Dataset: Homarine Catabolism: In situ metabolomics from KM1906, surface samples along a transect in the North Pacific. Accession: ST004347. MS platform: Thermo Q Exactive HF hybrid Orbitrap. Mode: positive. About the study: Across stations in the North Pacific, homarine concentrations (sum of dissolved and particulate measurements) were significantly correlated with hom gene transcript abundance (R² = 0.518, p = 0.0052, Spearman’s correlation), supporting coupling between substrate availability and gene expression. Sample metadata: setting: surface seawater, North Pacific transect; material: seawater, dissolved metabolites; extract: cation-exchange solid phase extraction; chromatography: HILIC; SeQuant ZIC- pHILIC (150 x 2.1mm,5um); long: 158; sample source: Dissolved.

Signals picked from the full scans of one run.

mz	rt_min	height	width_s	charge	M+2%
224.992	8.94	1.7e4	10	-	-
196.081	8.94	1.6e4	36	-	-
136.022	8.95	8.3e4	79	-	-
235.042	8.95	7.5e4	17	-	-
218.936	8.95	7.2e4	51	-	-
111.056	8.95	6.4e4	16	-	-
120.056	8.95	5.9e4	15	-	-
250.051	8.95	5.5e4	219	-	-
123.056	8.95	4.4e4	17	-	-
300.885	8.95	4.0e4	41	-	-
107.061	8.95	3.8e4	11	-	-
178.107	8.95	3.3e4	17	-	-
360.181	8.95	2.8e4	29	-	-
416.847	8.95	2.6e4	39	-	-
680.481	8.95	2.4e4	10	-	-
125.082	8.95	2.3e4	41	-	-
73.040	8.95	2.2e4	11	-	-
136.062	8.95	2.1e4	17	-	-
98.061	8.95	2.0e4	27	-	-
227.298	8.95	2.0e4	47	-	-
115.087	8.95	2.0e4	13	-	-
202.144	8.95	1.9e4	26	-	-
126.092	8.95	1.8e4	23	-	-
324.217	8.95	1.7e4	9	-	-
154.086	8.95	1.7e4	9	-	-
133.062	8.95	1.7e4	8	-	-
126.075	8.95	1.6e4	24	-	-
185.117	8.95	1.6e4	21	-	-
258.118	8.95	1.6e4	8	-	-
122.060	8.95	1.5e4	14	-	-
246.099	8.95	1.5e4	15	-	-
155.082	8.97	9.2e4	16	-	-
85.051	8.97	6.8e4	9	-	-
96.056	8.97	6.6e4	15	-	-
69.045	8.97	4.4e4	13	-	-
378.863	8.97	3.0e4	20	-	-
137.984	8.97	2.9e4	24	-	-
234.918	8.97	2.7e4	48	-	-
106.066	8.97	2.5e4	12	-	-
279.903	8.97	2.5e4	39	-	-
120.081	8.97	2.2e4	9	-	-
144.081	8.97	2.2e4	25	-	-
142.080	8.97	2.0e4	61	-	-
277.098	8.97	2.0e4	17	-	-
115.051	8.97	2.0e4	30	-	-
133.105	8.97	1.9e4	8	-	-
195.000	8.97	1.8e4	16	-	-
193.134	8.97	1.7e4	26	-	-
479.865	8.97	1.7e4	37	-	-
114.067	8.97	1.5e4	29	-	-
84.056	8.98	3.8e4	22	-	-
194.103	8.98	2.3e4	28	-	-
78.956	8.98	2.1e4	43	-	-
135.067	8.98	2.0e4	11	-	-
294.973	8.98	1.7e4	37	-	-
142.086	8.98	1.7e4	19	-	-
316.188	9.00	3.4e4	39	-	-
113.046	9.00	2.3e4	10	-	-
556.842	9.00	2.0e4	43	-	-
161.983	9.00	1.8e4	11	-	-
157.170	9.00	1.6e4	44	-	-
182.048	9.01	2.6e4	42	-	-
369.135	9.01	2.4e4	28	-	-
84.081	9.01	2.1e4	24	-	-
318.939	9.01	1.9e4	23	-	-
170.118	9.01	1.6e4	24	-	-
425.267	9.01	1.6e4	10	-	-
278.212	9.01	1.5e4	10	-	-
322.910	9.03	3.6e4	10	-	-
186.185	9.03	2.7e4	15	-	-
402.885	9.03	2.0e4	14	-	-
284.295	9.03	1.9e4	8	-	-
72.045	9.03	1.6e4	15	-	-
88.051	9.04	4.0e4	244	-	-
157.097	9.04	2.2e4	7	-	-
266.101	9.04	2.1e4	21	-	-
154.059	9.04	2.0e4	21	-	-
128.107	9.04	1.7e4	135	-	-
71.050	9.04	1.5e4	39	-	-
84.045	9.04	1.5e4	7	-	-
113.071	9.06	2.6e4	20	-	-
168.066	9.06	2.3e4	29	-	-
397.916	9.06	1.8e4	15	-	-
209.154	9.06	1.6e4	8	-	-
232.061	9.08	3.8e4	15	-	-
101.080	9.08	1.5e4	7	-	-
184.061	9.09	2.3e4	33	-	-
158.097	9.09	1.8e4	25	-	-
141.983	9.09	1.7e4	12	-	-
73.077	9.12	5.1e4	197	-	-
244.061	9.12	2.8e4	20	-	-
140.143	9.12	2.4e4	16	-	-
227.294	9.12	2.1e4	20	-	-
129.102	9.12	2.0e4	109	-	-
105.070	9.12	1.9e4	19	-	-
165.139	9.12	1.7e4	8	-	-
418.153	9.14	4.2e4	13	-	-
167.079	9.14	2.7e4	19	-	-
456.883	9.14	2.0e4	42	-	-
261.144	9.14	1.8e4	74	-	-
198.113	9.14	1.8e4	11	-	-
202.108	9.14	1.7e4	20	-	-
89.060	9.14	1.6e4	6	-	-
135.081	9.14	1.6e4	19	-	-
244.264	9.14	1.6e4	11	-	-
282.030	9.14	1.5e4	15	-	-
191.111	9.15	5.2e4	158	-	-
152.071	9.15	5.0e4	18	-	-
75.097	9.15	2.7e4	14	-	-
124.112	9.15	2.5e4	19	-	-
73.085	9.15	2.1e4	6	-	-
68.050	9.15	1.5e4	13	-	-
196.865	9.17	4.0e4	20	-	-
96.922	9.17	3.7e4	24	-	-
145.097	9.17	2.2e4	29	-	-
111.081	9.17	1.8e4	78	-	-
211.108	9.17	1.8e4	64	-	-
76.103	9.18	8.0e4	15	-	-
373.095	9.18	7.9e4	15	-	-
237.936	9.18	4.6e4	15	-	-
201.092	9.18	3.1e4	12	-	-
372.089	9.18	2.0e4	11	-	-
164.141	9.18	1.7e4	12	-	-
184.072	9.18	1.5e4	15	-	-
120.096	9.20	3.6e4	15	-	-
106.053	9.21	2.0e4	13	-	-
252.144	9.21	1.8e4	45	-	-
154.086	9.21	1.7e4	21	-	-
356.280	9.21	1.6e4	23	-	-
124.039	9.23	3.6e4	20	-	-
156.984	9.23	2.8e4	21	-	-
205.993	9.23	2.3e4	26	-	-
146.081	9.23	1.8e4	16	-	-
112.040	9.25	8.5e4	17	-	-
138.907	9.25	6.7e4	20	-	-
140.904	9.25	4.2e4	19	-	-
257.153	9.25	4.1e4	20	-	-
407.953	9.25	2.6e4	24	-	-
234.134	9.25	2.2e4	47	-	-
148.039	9.25	1.6e4	50	-	-
148.035	9.26	4.9e4	27	-	-
256.821	9.26	3.3e4	20	-	-
254.824	9.26	2.3e4	20	-	-
219.941	9.26	2.0e4	8	-	-
214.943	9.26	1.9e4	20	-	-
313.176	9.26	1.6e4	25	-	-
349.995	9.28	5.3e4	25	-	-
198.011	9.28	3.8e4	18	-	-
241.003	9.28	1.9e4	33	-	-
73.040	9.28	1.7e4	25	-	-
198.862	9.29	4.3e4	22	-	-
149.035	9.29	3.4e4	14	-	-
409.950	9.29	3.0e4	23	-	-
105.034	9.29	2.3e4	169	-	-
216.940	9.29	2.1e4	10	-	-
516.805	9.29	1.9e4	26	-	-
312.872	9.29	1.8e4	20	-	-
171.102	9.29	1.7e4	4	-	-
116.127	9.29	1.6e4	49	-	-
194.045	9.31	3.1e4	15	-	-
232.155	9.31	1.8e4	8	-	-
288.156	9.31	1.8e4	16	-	-
210.930	9.31	1.8e4	20	-	-
217.118	9.31	1.7e4	16	-	-
249.185	9.31	1.7e4	6	-	-
227.201	9.31	1.6e4	10	-	-
123.972	9.31	1.5e4	6	-	-
115.087	9.32	1.6e4	17	-	-
207.040	9.32	1.6e4	8	-	-
294.033	9.34	5.5e4	26	-	-
124.100	9.34	3.0e4	32	-	-
289.176	9.34	2.4e4	52	-	-
121.975	9.35	3.1e4	24	-	-
140.959	9.39	8.0e4	43	-	-
174.994	9.39	2.2e4	34	-	-
244.118	9.40	4.8e4	68	-	-
351.991	9.40	4.2e4	26	-	-
115.051	9.40	3.2e4	18	-	-
141.091	9.42	2.0e4	33	-	-
285.200	9.42	1.9e4	33	-	-
186.149	9.42	1.6e4	13	-	-
115.076	9.42	1.6e4	33	-	-
380.869	9.42	1.6e4	8	-	-
198.128	9.42	1.6e4	47	-	-
226.108	9.43	3.7e4	39	-	-
174.113	9.43	2.0e4	28	-	-
200.859	9.43	1.7e4	20	-	-
243.055	9.43	1.7e4	12	-	-
233.872	9.43	1.7e4	20	-	-
176.139	9.43	1.7e4	21	-	-
242.223	9.43	1.6e4	7	-	-
164.971	9.43	1.6e4	18	-	-
113.060	9.43	1.5e4	37	-	-
336.862	9.45	2.7e4	14	-	-
458.846	9.45	2.3e4	33	-	-
189.015	9.45	2.0e4	14	-	-
680.481	9.46	2.3e4	7	-	-
133.061	9.46	2.1e4	21	-	-
213.094	9.46	1.9e4	38	-	-
276.895	9.48	3.7e4	21	-	-
343.154	9.48	2.1e4	47	-	-
243.134	9.48	1.6e4	10	-	-
130.134	9.48	1.5e4	25	-	-
414.839	9.51	2.0e4	13	-	-
98.061	9.51	1.9e4	40	-	-
189.950	9.53	3.3e4	17	-	-
191.948	9.53	3.0e4	17	-	-
311.905	9.53	1.6e4	11	-	-
120.941	9.53	1.5e4	4	-	-
432.238	9.53	1.5e4	8	-	-
196.976	9.54	1.8e4	14	-	-
170.129	9.54	1.6e4	8	-	-
143.082	9.56	6.6e4	18	-	-
133.105	9.56	1.5e4	20	-	-
284.295	9.57	1.8e4	47	-	-
369.135	9.57	1.7e4	15	-	-
222.950	9.57	1.6e4	43	-	-
141.955	9.57	1.5e4	90	-	-
160.097	9.59	2.1e4	34	-	-
230.175	9.59	1.6e4	37	-	-
230.916	9.60	2.7e4	76	-	-
188.948	9.60	2.1e4	20	-	-
202.144	9.60	1.7e4	7	-	-
126.053	9.62	3.1e4	59	-	-
420.332	9.62	2.4e4	56	-	-
136.051	9.63	4.0e4	4	-	-
134.081	9.63	4.0e4	23	-	-
258.040	9.63	2.3e4	10	-	-
213.160	9.63	2.2e4	139	-	-
243.207	9.63	1.8e4	8	-	-
158.081	9.63	1.7e4	60	-	-
125.038	9.63	1.5e4	20	-	-
92.071	9.65	1.6e4	12	-	-
151.062	9.67	5.9e4	19	-	-
159.065	9.67	1.6e4	38	-	-
445.165	9.67	1.6e4	30	-	-
167.045	9.68	4.0e4	14	-	-
355.368	9.68	3.3e4	143	-	-
111.017	9.68	2.3e4	9	-	-
183.102	9.68	1.6e4	15	-	-
166.975	9.70	2.2e4	12	-	-
96.033	9.70	1.9e4	97	-	-
318.939	9.70	1.7e4	20	-	-
390.964	9.70	1.7e4	36	-	-
398.914	9.70	1.7e4	11	-	-
227.292	9.71	2.2e4	47	-	-
188.128	9.71	2.2e4	26	-	-
155.118	9.71	1.7e4	18	-	-
210.930	9.71	1.6e4	39	-	-
85.051	9.73	5.9e4	6	-	-
137.057	9.73	4.4e4	6	-	-
120.056	9.73	4.2e4	14	-	-
123.056	9.73	4.0e4	13	-	-
159.022	9.73	3.3e4	5	-	-
86.097	9.73	3.2e4	8	-	-
340.348	9.73	2.1e4	106	-	-
136.062	9.73	2.0e4	15	-	-
477.869	9.73	1.9e4	38	-	-
105.070	9.73	1.5e4	15	-	-
102.128	9.74	8.6e4	216	-	-
97.040	9.74	6.5e4	26	-	-
124.100	9.74	2.2e4	15	-	-
113.046	9.74	2.2e4	16	-	-
188.027	9.74	2.0e4	80	-	-
189.027	9.74	1.9e4	15	-	-
272.143	9.74	1.8e4	6	-	-
136.076	9.74	1.7e4	20	-	-
96.056	9.76	5.1e4	14	-	-
69.045	9.76	3.7e4	19	-	-
198.185	9.76	2.5e4	59	-	-
128.057	9.76	2.3e4	13	-	-
288.290	9.76	2.1e4	57	-	-
106.075	9.76	2.0e4	101	-	-
122.007	9.76	1.9e4	16	-	-
121.101	9.76	1.8e4	17	-	-
157.097	9.76	1.7e4	93	-	-
140.037	9.76	1.6e4	9	-	-
153.077	9.76	1.5e4	19	-	-
120.081	9.76	1.5e4	16	-	-
192.058	9.77	2.5e4	20	-	-
102.055	9.77	2.3e4	20	-	-
145.097	9.77	1.9e4	15	-	-
144.081	9.77	1.9e4	19	-	-
164.981	9.77	1.7e4	16	-	-
162.113	9.79	4.9e4	19	-	-
125.082	9.79	2.0e4	43	-	-
151.097	9.79	1.8e4	62	-	-
154.086	9.79	1.8e4	18	-	-
152.046	9.80	9.7e4	18	-	-
187.144	9.80	5.5e4	19	-	-
247.050	9.80	2.4e4	11	-	-
244.061	9.80	2.2e4	22	-	-
115.087	9.80	2.2e4	20	-	-
130.065	9.80	1.7e4	41	-	-
207.028	9.80	1.6e4	12	-	-
253.028	9.82	2.5e4	18	-	-
193.050	9.82	2.4e4	15	-	-
73.040	9.82	2.0e4	32	-	-
223.960	9.82	1.7e4	15	-	-
226.035	9.82	1.7e4	32	-	-
212.033	9.84	3.2e4	71	-	-
136.047	9.84	2.6e4	15	-	-
188.092	9.84	2.1e4	23	-	-
141.983	9.84	1.8e4	64	-	-
202.964	9.84	1.6e4	6	-	-
246.099	9.84	1.6e4	25	-	-
186.953	9.85	3.5e4	246	-	-
114.067	9.85	2.0e4	28	-	-
106.972	9.85	2.0e4	26	-	-
384.359	9.85	1.8e4	71	-	-
110.060	9.85	1.8e4	93	-	-
156.102	9.85	1.7e4	10	-	-
228.123	9.85	1.7e4	46	-	-
139.075	9.85	1.6e4	10	-	-
400.974	9.87	3.7e4	12	-	-
422.956	9.87	2.5e4	15	-	-
291.069	9.87	2.2e4	74	-	-
224.113	9.87	2.0e4	19	-	-
130.123	9.87	1.9e4	41	-	-
369.135	9.87	1.9e4	21	-	-
159.065	9.87	1.6e4	7	-	-
146.118	9.88	3.6e4	14	-	-
97.051	9.88	2.0e4	13	-	-
151.112	9.88	1.8e4	86	-	-
212.165	9.88	1.7e4	31	-	-
209.013	9.88	1.7e4	8	-	-
143.045	9.90	2.6e4	19	-	-
251.223	9.90	1.6e4	13	-	-
140.143	9.90	1.6e4	51	-	-
105.043	9.91	6.6e4	181	-	-
73.065	9.91	1.6e4	60	-	-
316.955	9.91	1.6e4	9	-	-
214.984	9.93	2.6e4	88	-	-
196.061	9.94	4.2e4	15	-	-
208.935	9.94	4.2e4	118	-	-
182.045	9.94	2.4e4	17	-	-
381.298	9.94	1.6e4	11	-	-
140.082	9.96	2.4e4	186	-	-
129.066	9.97	9.6e4	16	-	-
402.885	9.97	2.4e4	43	-	-
266.100	9.99	2.5e4	13	-	-
171.102	9.99	2.1e4	26	-	-
105.068	9.99	2.0e4	94	-	-
157.170	9.99	1.6e4	21	-	-
198.128	9.99	1.5e4	33	-	-
223.035	10.01	2.1e4	17	-	-
131.082	10.01	1.6e4	17	-	-
77.039	10.02	3.2e4	80	-	-
276.995	10.02	2.0e4	16	-	-
130.134	10.02	1.9e4	22	-	-
197.154	10.02	1.7e4	8	-	-
104.107	10.04	5.5e4	35	-	-
216.123	10.05	1.7e4	19	-	-
154.050	10.07	7.3e4	14	-	-
141.114	10.07	6.6e4	161	-	-
140.021	10.07	2.3e4	36	-	-
297.973	10.07	2.0e4	16	-	-
174.998	10.07	1.7e4	18	-	-
465.099	10.07	1.6e4	8	-	-
180.982	10.07	1.6e4	15	-	-
236.149	10.08	7.6e4	14	-	-
315.984	10.08	2.0e4	11	-	-
136.039	10.08	2.0e4	14	-	-
232.061	10.08	1.9e4	24	-	-
291.965	10.08	1.8e4	13	-	-
487.080	10.08	1.6e4	14	-	-
239.026	10.10	2.1e4	20	-	-
170.118	10.10	2.0e4	35	-	-
299.067	10.10	1.7e4	14	-	-
246.099	10.10	1.6e4	5	-	-
145.097	10.10	1.5e4	11	-	-
218.139	10.12	2.0e4	19	-	-
317.018	10.12	1.7e4	11	-	-
284.295	10.12	1.7e4	9	-	-
257.037	10.13	2.1e4	18	-	-
108.045	10.13	1.8e4	16	-	-
68.050	10.13	1.5e4	14	-	-
117.066	10.15	2.3e4	76	-	-
106.972	10.15	1.6e4	9	-	-
183.102	10.18	1.8e4	16	-	-
102.067	10.18	1.7e4	22	-	-
136.112	10.18	1.7e4	20	-	-
182.048	10.19	2.1e4	97	-	-
174.113	10.19	2.0e4	112	-	-
106.053	10.19	1.9e4	42	-	-
430.025	10.19	1.6e4	42	-	-
460.855	10.21	1.7e4	36	-	-
129.102	10.21	1.7e4	17	-	-
198.149	10.21	1.5e4	13	-	-
166.975	10.23	2.1e4	52	-	-
162.076	10.24	2.8e4	16	-	-
98.061	10.24	1.8e4	40	-	-
200.092	10.26	1.6e4	14	-	-
112.095	10.27	1.7e4	48	-	-
343.154	10.27	1.5e4	50	-	-
90.056	10.29	5.3e4	21	-	-
205.068	10.29	2.8e4	25	-	-
382.130	10.29	2.7e4	144	-	-
381.298	10.29	1.9e4	40	-	-
92.071	10.29	1.8e4	62	-	-
